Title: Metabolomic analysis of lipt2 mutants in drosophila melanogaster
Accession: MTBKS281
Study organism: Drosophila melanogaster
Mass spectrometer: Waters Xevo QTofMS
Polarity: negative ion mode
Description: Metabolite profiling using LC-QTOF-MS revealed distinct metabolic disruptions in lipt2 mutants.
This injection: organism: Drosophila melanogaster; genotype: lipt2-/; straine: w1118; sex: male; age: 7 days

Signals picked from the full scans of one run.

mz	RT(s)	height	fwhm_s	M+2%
132.901	899	1.7e1	6	-
152.869	899	1.1e1	8	-
401.947	899	7.4e0	4	-
92.925	900	1.4e1	4	-
87.043	900	6.1e0	6	-
231.865	901	1.2e1	6	-
378.276	902	2.7e1	15	-
795.576	902	1.6e1	3	-
211.168	903	2.6e1	3	-
279.232	903	1.5e1	5	-
435.191	903	8.4e0	4	-
657.506	904	1.9e1	4	-
687.484	904	2.9e1	8	-
307.211	904	2.7e1	6	-
438.118	904	2.2e1	4	-
153.868	904	1.8e1	15	-
440.112	904	1.8e1	3	-
143.109	904	8.5e0	12	-
87.008	904	6.1e0	3	-
319.225	905	2.3e1	7	-
115.000	905	8.8e0	5	-
204.093	905	8.1e0	9	-
142.970	905	7.4e0	4	-
776.526	906	9.1e0	5	-
141.088	906	6.1e0	9	-
156.865	906	5.1e0	6	-
392.289	906	2.7e1	6	-
788.532	907	2.7e1	13	-
742.533	907	2.4e1	16	-
119.036	907	2.0e1	8	-
481.329	907	1.3e1	6	-
562.304	908	1.4e1	5	-
101.025	908	7.1e0	5	-
765.493	908	7.0e0	5	-
155.868	909	1.2e1	4	-
154.867	909	1.0e1	6	-
296.077	909	7.1e0	5	-
197.811	909	7.1e0	8	-
766.506	909	5.7e0	7	-
182.990	909	1.8e1	6	-
796.595	910	1.6e1	6	-
297.071	910	4.1e0	8	-
284.266	911	2.0e1	8	-
201.104	911	6.1e0	6	-
379.280	911	9.0e0	5	-
776.542	912	7.1e0	6	-
202.095	913	2.9e1	6	-
127.000	913	2.0e1	11	-
141.020	913	1.9e1	7	-
377.083	913	1.4e1	13	-
892.600	913	1.1e1	6	-
910.675	913	6.1e0	10	-
532.341	914	1.6e1	5	-
743.537	914	1.4e1	7	-
61.991	914	1.1e1	15	-
133.014	915	1.6e1	9	-
629.166	915	1.2e1	6	-
275.168	915	1.1e1	6	-
483.332	916	2.1e1	6	-
555.466	916	1.5e1	5	-
112.039	916	1.3e1	8	-
143.035	916	6.0e0	20	-
911.689	917	1.0e1	4	-
755.547	917	9.4e0	10	-
179.053	917	6.1e0	5	-
774.538	918	2.0e1	6	-
87.048	918	8.1e0	4	-
625.527	918	2.1e1	4	-
482.337	918	1.8e1	8	-
154.867	918	1.3e1	9	-
987.682	918	1.2e1	4	-
679.393	919	1.3e1	4	-
161.910	919	1.1e1	2	-
115.006	919	1.1e1	14	-
989.662	919	7.4e0	6	-
798.588	920	1.6e1	10	-
91.002	920	1.5e1	27	-
119.036	920	1.4e1	9	-
152.872	921	2.0e1	10	-
867.649	921	1.8e1	4	-
182.991	921	9.5e0	10	-
536.463	921	1.0e1	6	-
560.309	921	8.2e0	6	-
232.863	921	7.1e0	6	-
370.240	922	1.5e1	9	-
201.860	923	2.0e1	8	-
673.399	923	1.8e1	5	-
483.322	923	1.6e1	7	-
132.862	923	1.2e1	6	-
754.563	923	1.2e1	13	-
87.008	923	9.1e0	15	-
114.054	923	4.1e0	9	-
137.036	923	2.4e1	15	-
600.512	923	2.3e1	6	-
407.314	923	1.6e1	3	-
191.021	924	9.1e0	8	-
481.335	925	2.8e1	5	-
137.894	925	2.6e1	10	-
137.032	925	2.2e1	6	-
439.280	925	1.5e1	4	-
145.062	925	8.1e0	7	-
892.576	926	2.6e1	20	-
155.868	926	2.3e1	34	-
753.544	926	2.2e1	11	-
615.529	926	2.0e1	4	-
115.921	926	2.0e1	7	-
755.572	926	1.5e1	7	-
945.624	926	1.5e1	13	-
74.943	926	1.4e1	7	-
116.928	926	1.4e1	9	-
660.519	926	1.2e1	6	-
61.988	926	9.1e0	12	-
99.927	926	6.1e0	7	-
132.901	927	2.6e1	10	-
152.876	927	2.1e1	10	-
787.461	927	1.5e1	9	-
229.017	927	1.8e1	6	-
61.992	928	1.1e1	6	-
253.221	929	2.2e1	6	-
227.199	930	1.2e1	6	-
440.357	930	9.1e0	6	-
345.279	930	9.1e0	8	-
378.271	930	2.7e1	7	-
201.103	931	7.1e0	8	-
101.062	932	5.1e0	4	-
869.638	932	8.1e0	8	-
406.295	932	7.1e0	4	-
685.503	933	1.9e1	6	-
127.002	933	1.9e1	10	-
892.558	933	1.8e1	5	-
97.964	933	4.2e0	6	-
726.556	934	2.0e1	5	-
119.033	934	1.3e1	17	-
229.019	934	1.3e1	5	-
94.927	934	8.9e0	19	-
145.013	934	4.5e0	9	-
219.042	934	2.6e1	8	-
659.522	934	9.1e0	4	-
987.646	934	8.1e0	3	-
947.616	934	7.1e0	4	-
146.045	934	7.0e0	5	-
615.533	935	2.5e1	5	-
116.930	935	8.8e0	5	-
615.542	936	2.8e1	4	-
137.891	936	2.7e1	6	-
341.222	936	2.1e1	4	-
629.540	936	1.9e1	5	-
798.600	936	1.9e1	5	-
322.251	936	1.6e1	7	-
539.509	936	9.1e0	2	-
819.646	936	5.9e0	6	-
132.900	937	2.9e1	6	-
202.099	937	2.3e1	7	-
368.244	937	2.0e1	4	-
92.928	937	1.5e1	10	-
202.855	937	1.2e1	8	-
909.662	937	1.1e1	4	-
589.503	937	1.0e1	6	-
873.576	937	7.5e0	6	-
161.912	937	2.3e1	26	-
154.869	937	1.8e1	5	-
156.997	937	9.1e0	4	-
868.624	937	6.0e0	5	-
96.969	937	5.1e0	12	-
152.873	939	1.8e1	9	-
891.573	939	1.8e1	11	-
202.094	939	2.8e1	18	-
61.992	939	9.1e0	9	-
406.309	939	9.1e0	4	-
910.688	939	6.8e0	6	-
117.016	939	6.1e0	7	-
355.284	939	5.1e0	5	-
74.940	940	1.2e1	13	-
746.441	940	1.1e1	8	-
841.563	940	6.1e0	6	-
91.004	941	1.7e1	11	-
232.873	941	1.2e1	6	-
840.585	941	9.2e0	4	-
90.027	941	6.1e0	7	-
826.563	942	2.2e1	10	-
399.957	942	1.2e1	6	-
827.535	942	9.8e0	6	-
406.320	942	8.1e0	6	-
228.871	943	1.3e1	5	-
114.999	943	1.1e1	8	-
867.630	943	8.1e0	6	-
559.301	944	1.2e1	14	-
105.016	944	1.0e1	8	-
738.529	944	9.0e0	6	-
726.551	944	5.9e0	6	-
219.042	944	1.7e1	5	-
690.485	944	1.6e1	8	-
777.559	944	1.5e1	3	-
481.323	944	1.3e1	7	-
99.930	944	5.9e0	5	-
157.120	944	4.1e0	6	-
382.259	945	8.1e0	6	-
989.653	945	7.1e0	3	-
832.495	946	2.7e1	5	-
153.871	946	2.3e1	11	-
198.867	946	1.4e1	6	-
164.018	946	5.1e0	6	-
144.926	946	5.1e0	3	-
137.030	946	1.2e1	5	-
94.927	946	1.0e1	6	-
819.639	946	8.3e0	6	-
101.061	946	4.5e0	5	-
126.998	947	2.6e1	15	-
200.097	947	2.5e1	19	-
766.516	947	1.2e1	5	-
133.013	947	1.1e1	12	-
776.540	948	2.6e1	10	-
171.945	948	8.1e0	3	-
296.072	949	8.1e0	9	-
96.971	949	6.1e0	6	-
215.025	949	9.1e0	8	-
909.666	949	8.1e0	12	-
778.538	949	6.9e0	9	-
859.541	950	1.8e1	4	-
220.081	950	9.2e0	10	-
439.293	950	4.2e0	7	-
307.227	951	1.9e1	13	-
200.174	951	5.1e0	10	-
161.913	952	2.5e1	17	-
119.035	952	1.5e1	5	-
796.594	953	2.4e1	13	-
228.876	953	1.6e1	6	-
91.004	953	1.6e1	9	-
449.313	953	9.1e0	10	-
280.240	953	7.1e0	6	-
154.869	953	7.1e0	6	-
401.951	953	6.1e0	6	-
716.517	953	1.2e1	7	-
827.592	953	5.2e0	7	-
256.238	954	1.6e1	6	-
87.009	954	8.1e0	27	-
405.305	955	2.7e1	9	-
797.583	955	2.1e1	5	-
102.932	955	1.9e1	5	-
281.251	956	2.5e1	6	-
392.283	956	2.0e1	7	-
155.865	956	1.1e1	5	-
869.621	956	7.6e0	8	-
152.872	957	8.5e0	5	-
382.265	957	7.1e0	10	-
146.046	957	6.0e0	7	-
755.555	957	5.4e0	7	-
74.939	958	9.1e0	10	-
909.695	958	9.0e0	8	-
199.168	958	1.5e1	5	-
892.562	959	1.7e1	10	-
92.929	959	1.0e1	7	-
948.638	959	4.1e0	6	-
759.498	960	2.0e1	3	-
256.241	960	1.6e1	7	-
181.067	960	1.2e1	5	-
284.266	960	2.2e1	6	-
229.020	962	1.5e1	14	-
97.966	962	3.0e0	10	-
281.246	962	2.8e1	4	-
199.172	962	1.7e1	5	-
90.022	962	4.1e0	7	-
770.361	962	4.1e0	6	-
182.987	963	1.2e1	6	-
155.866	963	1.1e1	16	-
71.013	963	5.1e0	5	-
919.707	963	3.0e0	5	-
137.893	964	1.6e1	8	-
401.940	964	8.4e0	4	-
162.913	964	4.1e0	5	-
228.873	965	1.0e1	5	-
817.569	965	7.6e0	6	-
105.021	965	6.6e0	4	-
201.102	965	6.1e0	4	-
662.427	965	4.1e0	8	-
253.215	965	1.2e1	10	-
92.926	965	1.0e1	3	-
802.569	966	2.9e1	8	-
152.877	966	1.0e1	6	-
797.586	967	1.9e1	8	-
547.413	967	6.1e0	4	-
558.452	967	4.1e0	4	-
229.023	967	1.9e1	4	-
753.548	967	9.8e0	4	-
198.864	968	1.6e1	4	-
137.038	968	1.3e1	4	-
925.431	968	8.1e0	4	-
101.027	968	5.1e0	6	-
141.016	969	2.8e1	34	-
132.941	969	2.5e1	6	-
231.873	969	2.5e1	15	-
850.504	969	1.3e1	3	-
964.644	969	8.9e0	5	-
99.922	969	5.1e0	6	-
928.440	969	4.1e0	6	-
256.233	969	1.7e1	3	-
391.290	969	1.0e1	8	-
660.443	969	8.1e0	4	-
199.167	970	1.8e1	9	-
893.565	970	1.5e1	4	-
123.015	971	8.1e0	6	-
227.198	972	1.2e1	5	-
202.100	972	9.1e0	6	-
61.988	972	5.1e0	19	-
797.604	972	2.5e1	10	-
153.871	972	2.3e1	4	-
228.867	972	1.2e1	5	-
200.093	973	1.6e1	6	-
789.471	973	6.6e0	7	-
121.030	973	6.4e0	8	-
910.667	974	9.0e0	4	-
787.461	974	7.1e0	6	-
307.011	974	6.1e0	6	-
741.533	974	2.5e1	5	-
153.866	974	1.6e1	4	-
128.032	974	5.1e0	4	-
459.336	975	1.3e1	6	-
132.900	975	9.6e0	7	-
405.313	975	6.1e0	6	-
102.934	976	2.5e1	3	-
202.857	976	1.2e1	4	-
228.881	976	1.1e1	6	-
256.241	977	1.9e1	5	-
135.895	977	1.7e1	10	-
802.566	977	1.4e1	3	-
105.023	977	1.0e1	6	-
197.008	977	1.0e1	7	-
133.008	978	1.0e1	8	-
61.989	978	7.1e0	13	-
155.863	979	1.2e1	6	-
74.944	979	6.1e0	6	-
155.073	979	5.1e0	6	-
339.328	979	3.0e1	6	-
137.033	979	1.9e1	6	-
892.582	979	1.8e1	6	-
181.071	979	1.8e1	6	-
199.171	979	1.7e1	6	-
862.537	979	1.1e1	8	-
129.060	979	7.1e0	8	-
253.221	980	1.4e1	4	-
365.338	981	1.2e1	6	-
94.928	981	1.0e1	4	-
141.020	981	2.8e1	6	-
102.933	981	2.7e1	11	-
229.018	981	1.8e1	4	-
868.627	981	1.1e1	4	-
74.940	981	6.1e0	13	-
99.010	981	5.1e0	7	-
228.875	982	1.3e1	8	-
71.019	982	3.0e0	6	-
256.236	983	2.1e1	8	-
893.585	983	1.4e1	4	-
202.852	984	1.4e1	6	-
215.008	984	1.3e1	4	-
753.547	984	1.1e1	10	-
451.352	984	6.9e0	4	-
146.990	984	5.2e0	7	-
459.345	984	3.0e0	4	-
199.165	984	1.9e1	9	-
495.303	984	1.4e1	6	-
802.543	984	1.1e1	8	-
573.418	984	5.1e0	6	-
231.870	985	2.7e1	9	-
109.037	985	5.1e0	5	-
144.918	985	5.1e0	8	-
121.030	985	5.1e0	6	-
365.338	986	1.9e1	6	-
910.670	986	1.1e1	12	-
102.931	988	2.0e1	8	-
909.663	988	1.1e1	5	-
105.016	988	9.1e0	6	-
90.029	988	7.1e0	6	-
311.303	988	6.1e0	6	-
307.231	988	1.9e1	6	-
137.031	988	1.3e1	8	-
629.475	988	3.0e0	6	-
796.600	989	2.9e1	11	-
202.096	989	1.4e1	4	-
101.061	989	6.1e0	7	-
234.013	989	4.1e0	5	-
200.099	990	1.5e1	8	-
83.024	990	9.1e0	9	-
212.909	990	5.1e0	7	-
264.998	990	5.1e0	8	-
262.897	990	5.1e0	8	-
329.288	990	4.1e0	7	-
161.913	990	2.8e1	22	-
339.329	990	1.9e1	9	-
964.620	990	1.1e1	6	-
119.943	990	4.1e0	5	-
281.252	992	2.4e1	7	-
805.633	992	1.4e1	10	-
911.699	992	1.1e1	4	-
492.367	992	8.1e0	6	-
284.265	993	2.6e1	16	-
171.943	993	8.0e0	8	-
482.328	993	6.1e0	7	-
874.586	993	5.4e0	8	-
229.019	994	2.4e1	10	-
128.033	994	1.0e1	5	-
